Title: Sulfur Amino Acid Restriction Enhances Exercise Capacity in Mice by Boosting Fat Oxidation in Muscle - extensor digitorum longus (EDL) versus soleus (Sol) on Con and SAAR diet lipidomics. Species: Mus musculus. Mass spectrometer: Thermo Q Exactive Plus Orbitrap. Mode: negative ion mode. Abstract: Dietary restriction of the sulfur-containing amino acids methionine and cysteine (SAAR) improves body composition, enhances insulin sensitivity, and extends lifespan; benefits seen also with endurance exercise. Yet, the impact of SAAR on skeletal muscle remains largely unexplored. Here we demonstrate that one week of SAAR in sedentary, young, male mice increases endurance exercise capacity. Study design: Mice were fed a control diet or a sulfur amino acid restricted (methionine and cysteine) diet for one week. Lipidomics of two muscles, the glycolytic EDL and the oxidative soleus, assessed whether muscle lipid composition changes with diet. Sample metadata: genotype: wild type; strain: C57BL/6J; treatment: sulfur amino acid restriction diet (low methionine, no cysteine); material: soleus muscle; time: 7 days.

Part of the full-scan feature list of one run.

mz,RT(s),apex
775.621,561,9.2e5
417.314,561,4.8e5
463.341,561,3.7e5
562.313,561,2.9e5
219.175,561,1.6e5
381.573,561,1.5e5
253.217,563,1.0e6
608.394,563,3.2e5
461.312,563,2.8e5
625.393,563,1.6e5
669.401,563,1.5e5
807.450,564,2.5e5
384.112,564,1.8e5
367.297,564,1.7e5
275.202,566,9.3e5
395.244,566,8.6e5
449.255,566,4.9e5
263.202,566,3.8e5
988.576,566,2.8e5
419.315,566,1.9e5
912.560,566,1.7e5
606.341,567,7.2e5
433.317,567,3.3e5
616.362,567,3.2e5
701.427,567,3.1e5
590.346,567,2.8e5
201.802,567,2.0e5
671.414,567,1.7e5
525.297,567,1.6e5
353.189,567,1.5e5
928.556,568,7.0e5
397.369,568,6.8e5
239.181,568,6.8e5
251.202,568,5.5e5
313.275,568,4.7e5
253.160,568,3.9e5
239.144,568,2.6e5
203.144,568,2.0e5
235.170,568,1.4e5
695.312,570,1.0e6
273.186,570,9.6e5
220.147,570,9.3e5
737.404,570,8.4e5
929.562,570,7.8e5
764.423,570,7.5e5
566.310,570,6.6e5
975.547,570,4.3e5
630.378,570,3.6e5
522.051,570,3.5e5
393.338,570,3.3e5
608.357,570,3.2e5
425.327,570,3.2e5
361.275,570,3.0e5
715.443,570,3.0e5
592.362,570,2.8e5
884.493,570,2.8e5
446.027,570,2.5e5
624.353,570,2.2e5
903.508,570,1.9e5
689.381,570,1.8e5
361.251,570,1.7e5
586.397,570,1.7e5
705.497,570,1.6e5
935.499,571,1.3e6
300.038,571,1.3e6
850.458,571,1.2e6
528.182,571,1.0e6
339.254,571,8.5e5
437.236,571,7.9e5
823.440,571,6.9e5
464.036,571,6.3e5
597.453,571,6.3e5
847.485,571,6.3e5
369.301,571,5.9e5
637.367,571,5.4e5
514.375,571,5.3e5
698.286,571,4.9e5
484.124,571,4.6e5
487.356,571,4.0e5
535.437,571,3.4e5
671.267,571,3.1e5
435.176,571,2.9e5
619.435,571,2.7e5
660.236,571,2.6e5
521.327,571,2.6e5
359.259,571,2.5e5
474.082,571,2.5e5
869.502,571,2.3e5
479.282,571,2.3e5
447.312,571,1.5e5
988.507,572,1.3e6
611.411,572,9.3e5
285.243,572,7.2e5
439.196,572,6.6e5
473.165,572,6.4e5
955.540,572,6.0e5
732.445,572,5.1e5
486.121,572,4.9e5
349.275,572,3.7e5
641.318,572,3.5e5
